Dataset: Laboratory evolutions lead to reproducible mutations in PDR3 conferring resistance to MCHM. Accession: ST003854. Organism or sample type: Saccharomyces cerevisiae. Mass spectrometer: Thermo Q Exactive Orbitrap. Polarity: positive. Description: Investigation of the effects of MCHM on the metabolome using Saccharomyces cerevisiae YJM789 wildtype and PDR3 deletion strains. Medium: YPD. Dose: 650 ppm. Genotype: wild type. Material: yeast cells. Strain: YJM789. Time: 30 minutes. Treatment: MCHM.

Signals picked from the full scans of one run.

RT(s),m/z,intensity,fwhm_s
64,273.121,3.9e5,6
64,112.520,3.7e5,6
64,120.026,2.7e5,14
64,307.044,2.3e5,4
64,133.033,2.2e5,13
64,329.146,2.0e5,3
64,532.291,1.8e5,10
64,114.017,1.3e5,11
65,91.006,6.0e5,9
65,406.172,4.7e5,4
65,209.059,3.6e5,3
65,181.015,3.0e5,22
65,730.538,2.7e5,7
65,328.151,2.5e5,4
65,118.099,2.4e5,8
65,118.097,2.3e5,5
65,289.163,2.3e5,16
65,192.033,2.3e5,3
65,110.522,1.8e5,7
65,231.041,1.8e5,3
65,279.192,1.6e5,4
65,185.989,1.3e5,8
65,375.345,1.2e5,55
65,155.107,9.9e4,22
66,355.162,1.1e6,4
66,112.021,7.2e5,23
66,113.017,4.4e5,14
66,176.067,4.0e5,3
66,319.114,3.4e5,4
66,91.505,3.3e5,16
66,550.251,3.0e5,5
66,133.530,2.9e5,14
66,263.087,2.2e5,3
66,133.061,2.2e5,8
66,388.254,2.1e5,28
66,375.188,1.3e5,3
66,318.279,1.2e5,67
66,89.072,1.2e5,17
66,438.343,1.0e5,4
66,501.376,9.9e4,3
66,118.066,2.1e6,4
66,81.045,1.7e6,19
66,254.077,1.1e6,5
66,103.055,9.7e5,4
66,93.071,9.5e5,5
66,182.082,8.1e5,5
66,179.118,7.9e5,4
66,226.012,7.7e5,20
66,144.081,7.3e5,5
66,162.092,4.8e5,4
66,77.039,3.6e5,4
66,237.087,3.0e5,5
66,454.230,2.7e5,6
66,399.127,1.9e5,5
66,184.083,1.8e5,3
66,330.130,1.4e5,3
66,200.238,1.0e5,11
66,270.316,9.7e4,6
66,302.196,8.6e4,11
67,132.532,1.8e6,15
67,377.145,1.0e6,6
67,91.055,5.3e5,4
67,57.046,5.0e5,12
67,132.035,5.0e5,15
67,223.989,2.8e5,19
67,552.296,2.3e5,6
67,414.198,1.5e5,4
67,140.996,1.1e5,14
67,164.107,1.0e5,10
67,64.009,8.9e4,6
68,184.986,1.8e6,24
68,185.984,1.7e6,18
68,298.115,1.1e6,3
68,152.057,5.2e5,4
68,230.114,3.6e5,3
68,176.128,3.4e5,7
68,141.984,3.3e5,14
68,183.092,2.7e5,14
68,207.018,1.4e5,18
68,329.157,1.4e5,13
68,151.097,1.1e5,14
68,183.010,1.1e5,12
68,272.259,1.0e5,16
69,100.012,7.8e5,25
69,186.981,7.8e5,24
69,139.988,6.8e5,15
69,131.101,6.7e5,4
69,230.078,4.3e5,3
69,216.981,4.0e5,19
69,132.033,3.3e5,14
69,110.522,3.1e5,3
69,227.010,3.0e5,22
69,228.008,2.8e5,24
69,323.091,2.0e5,6
69,175.955,1.9e5,16
69,99.513,1.7e5,11
69,110.061,1.6e5,4
69,393.223,1.6e5,4
69,83.072,1.6e5,12
69,140.986,1.4e5,14
69,182.191,1.3e5,11
69,411.260,1.2e5,6
69,198.186,1.2e5,6
69,306.264,1.1e5,6
69,103.125,1.1e5,13
70,74.061,2.1e6,21
70,202.083,2.8e5,2
70,414.162,2.1e5,3
70,328.321,1.5e5,14
70,188.979,1.3e5,12
70,460.270,1.2e5,9
70,264.108,1.2e6,4
70,285.083,6.8e5,3
70,277.085,4.6e5,5
70,153.041,3.9e5,5
70,280.091,3.3e5,3
70,248.088,3.0e5,3
70,138.078,2.6e5,7
70,527.246,2.2e5,3
70,172.976,1.5e5,15
70,148.043,1.2e5,14
70,226.071,1.1e5,3
70,208.016,1.1e5,8
70,354.285,1.1e5,6
70,314.342,1.0e5,13
70,205.082,7.9e4,3
71,314.085,1.0e6,5
71,244.093,9.1e5,6
71,245.077,4.2e5,3
71,336.067,3.7e5,6
71,276.119,3.4e5,3
71,256.082,3.0e5,6
71,359.156,2.7e5,3
71,469.205,2.7e5,9
71,346.234,2.7e5,6
71,425.192,2.2e5,3
71,238.071,2.1e5,4
71,501.219,1.8e5,4
71,136.112,1.5e5,64
71,165.983,1.1e5,6
71,131.155,9.7e4,14
72,391.207,5.6e5,3
72,316.114,2.0e5,5
72,344.316,1.7e5,14
72,262.180,1.2e5,4
72,523.324,1.1e5,4
73,175.087,1.2e6,9
73,145.170,8.1e5,30
73,274.274,5.0e5,17
73,201.984,2.1e5,7
73,222.098,1.8e5,4
73,237.124,1.3e5,4
73,330.337,1.3e5,16
73,61.048,1.2e5,4
73,144.957,1.1e5,13
73,186.987,1.1e5,11
73,437.193,1.1e5,10
73,270.316,8.0e4,7
74,384.115,1.8e6,3
74,138.055,7.7e5,6
74,340.261,5.5e5,33
74,121.060,4.1e5,4
74,110.522,3.2e5,7
74,583.309,2.1e5,3
74,114.074,1.6e5,10
74,146.093,1.4e5,14
74,244.206,1.2e5,13
74,288.253,9.6e4,8
74,199.170,8.6e4,6
74,134.118,8.6e4,8
74,456.209,3.4e5,3
74,145.109,3.3e5,18
74,552.296,2.8e5,6
74,74.099,1.6e5,5
74,129.066,1.4e5,12
74,388.394,9.1e4,7
75,118.066,1.7e6,6
75,93.071,8.8e5,6
75,144.081,6.8e5,6
75,182.081,6.4e5,6
75,179.118,5.4e5,7
75,216.098,4.6e5,4
75,91.055,4.1e5,6
75,150.078,3.9e5,5
75,377.192,3.7e5,4
75,252.109,3.4e5,2
75,162.092,3.4e5,6
75,139.089,3.3e5,6
75,233.079,1.1e5,10
75,321.131,1.1e5,10
75,75.094,1.0e5,6
75,157.109,8.6e4,12
76,103.055,6.8e5,6
76,255.170,3.6e5,9
76,90.977,3.2e5,14
76,212.103,1.7e5,13
76,456.368,1.4e5,6
76,404.256,1.4e5,5
76,108.081,1.4e5,13
76,141.091,1.4e5,7
76,141.959,1.3e5,10
76,131.163,1.2e5,14
76,122.925,1.1e5,5
76,99.092,1.1e5,17
76,158.191,1.0e5,18
77,274.104,1.7e6,3
77,126.055,9.7e5,10
77,70.066,9.2e5,7
77,302.098,7.9e5,3
77,117.139,2.1e5,18
77,169.170,1.6e5,19
77,401.266,1.4e5,9
77,307.122,1.4e5,6
77,280.174,1.3e5,5
77,131.095,1.3e5,5
77,111.092,1.2e5,11
78,100.113,1.7e6,13
78,171.186,1.3e6,10
78,118.123,1.2e6,17
78,149.071,3.5e5,11
78,357.240,2.4e5,14
78,414.199,2.2e5,3
78,224.012,2.0e5,13
78,286.176,1.9e5,5
78,128.144,1.8e5,14
78,116.144,1.3e5,13
78,176.140,1.3e5,6
78,365.157,1.2e5,10
78,470.225,2.1e6,4
78,492.207,4.6e5,3
78,229.093,4.3e5,5
78,145.076,3.7e5,6
78,262.038,3.5e5,4
78,319.259,2.4e5,4
78,189.980,1.7e5,16
78,156.991,1.5e5,19
78,300.119,1.5e5,3
79,371.156,1.9e6,4
79,219.207,1.0e6,6
79,118.079,5.9e5,9
79,279.192,4.2e5,4
79,235.202,2.7e5,8
79,248.174,2.4e5,8
79,191.176,2.0e5,6
80,110.522,4.6e5,4
80,393.138,4.0e5,4
80,215.150,3.4e5,18
80,125.071,1.9e5,18
80,369.213,1.5e5,3
81,229.166,1.7e6,22
81,118.092,1.5e6,8
81,307.033,1.1e6,4
81,385.183,9.6e5,4
81,118.069,7.6e5,3
81,118.093,7.3e5,7
81,91.006,5.1e5,7
81,118.049,4.3e5,6
81,114.517,3.6e5,13
81,504.213,3.4e5,3
81,262.188,2.4e5,14
81,350.996,1.7e5,5
82,263.139,1.7e6,3
82,302.171,7.6e5,4
82,98.985,7.5e5,19
82,113.518,6.4e5,15
82,89.507,6.2e5,18
82,98.513,5.5e5,14
82,140.011,5.5e5,12
82,243.109,4.8e5,3
82,134.045,4.6e5,22
82,118.101,4.4e5,7
82,181.095,4.1e5,6
82,180.539,3.9e5,9
82,743.229,3.4e5,7
82,160.524,3.1e5,10
82,179.539,2.8e5,6
82,181.537,2.7e5,3
82,380.218,2.7e5,3
82,221.035,2.6e5,3
82,170.533,2.5e5,6
82,84.045,1.6e5,16
82,59.069,1.6e5,6
82,185.989,1.5e5,7
82,85.068,9.6e4,7
82,279.171,1.7e6,3
82,381.187,6.1e5,6
82,130.534,4.4e5,20
82,148.061,4.4e5,30
82,127.098,4.3e5,27
82,154.990,3.9e5,13
82,391.284,2.0e5,21
82,264.113,1.5e5,10
83,59.074,2.1e6,7
83,299.160,8.7e5,3
83,332.218,8.6e5,3
83,244.177,8.1e5,6
83,177.135,7.0e5,16
83,469.204,2.6e5,3
83,61.049,2.3e5,5
83,57.021,2.2e5,6
83,213.983,2.2e5,18
83,275.258,2.1e5,13
83,172.957,2.1e5,18
83,230.170,1.9e5,16
84,638.315,7.9e5,3
84,318.181,7.6e5,3
84,158.060,7.1e5,11
84,274.140,5.6e5,5
84,110.522,5.3e5,3
84,155.082,5.1e5,6
84,342.239,4.0e5,5
84,73.029,1.9e5,6
85,306.081,1.6e6,4
85,190.108,6.8e5,2
85,109.023,4.6e5,7
85,267.145,3.5e5,6
86,322.055,1.6e6,3
86,145.050,1.4e6,2
86,204.087,1.3e6,2
86,325.113,1.2e6,2
86,219.077,6.8e5,4
86,85.029,6.4e5,6
86,203.053,6.3e5,2
86,127.039,6.0e5,6
86,326.207,5.1e5,2
86,168.066,3.9e5,5
86,175.087,1.1e6,4
86,157.076,9.2e5,3
86,351.176,4.4e5,7
87,91.055,1.8e6,3
87,227.125,1.7e6,2
87,107.050,1.6e6,3
87,77.039,1.5e6,2
87,176.011,1.4e6,3
87,160.037,1.4e6,6
87,75.032,1.2e6,4
87,57.022,1.1e6,4
87,304.166,6.4e5,3
87,73.029,6.2e5,3
87,74.024,5.1e5,9
87,93.071,4.6e5,4
88,190.013,1.5e6,4
88,328.223,1.5e6,4
88,55.055,8.2e5,4
88,200.165,6.3e5,3
88,87.094,4.1e5,5
88,154.020,4.0e5,4
88,404.133,3.1e5,5
88,316.224,2.5e5,4
89,69.071,1.9e6,4
89,115.076,4.9e5,12
89,244.129,3.5e5,6
89,398.266,3.4e5,5
90,74.061,1.8e6,4
90,146.060,1.8e6,3
90,209.092,1.3e6,2
90,265.035,8.6e5,2
90,130.065,7.0e5,8
90,281.009,5.3e5,3
90,156.077,3.2e5,5
90,83.072,2.0e5,15
90,237.124,2.1e6,2
90,364.342,5.0e5,3
90,113.518,4.1e5,2
90,184.986,3.8e5,5
90,541.278,2.2e5,12
91,196.049,1.8e6,2
91,117.068,1.7e6,2
91,151.058,1.7e6,2
91,130.086,1.7e6,5
91,56.050,1.4e6,6
91,143.082,1.2e6,4
91,61.011,1.2e6,2
91,279.134,1.1e6,4
91,166.054,1.0e6,2
91,102.056,9.0e5,3
91,159.077,3.2e5,5
91,71.061,1.7e5,4
91,128.107,1.2e5,17
92,191.983,1.8e6,3
92,176.009,1.5e6,2
92,423.200,1.2e6,3
92,157.097,1.2e6,4
92,209.997,1.0e6,3
92,96.081,7.5e5,2
92,326.148,6.4e5,3
92,217.119,3.5e5,4
92,170.081,2.7e5,9
92,196.869,2.5e5,3
92,84.912,2.3e5,6
92,585.356,2.0e5,6
93,132.113,1.8e6,3
93,237.988,1.6e6,2
93,281.150,1.6e6,3
93,225.970,1.6e6,4
93,178.024,1.2e6,3
93,167.093,1.0e6,3
93,55.055,9.2e5,3
93,148.043,6.6e5,5
93,241.998,5.9e5,6
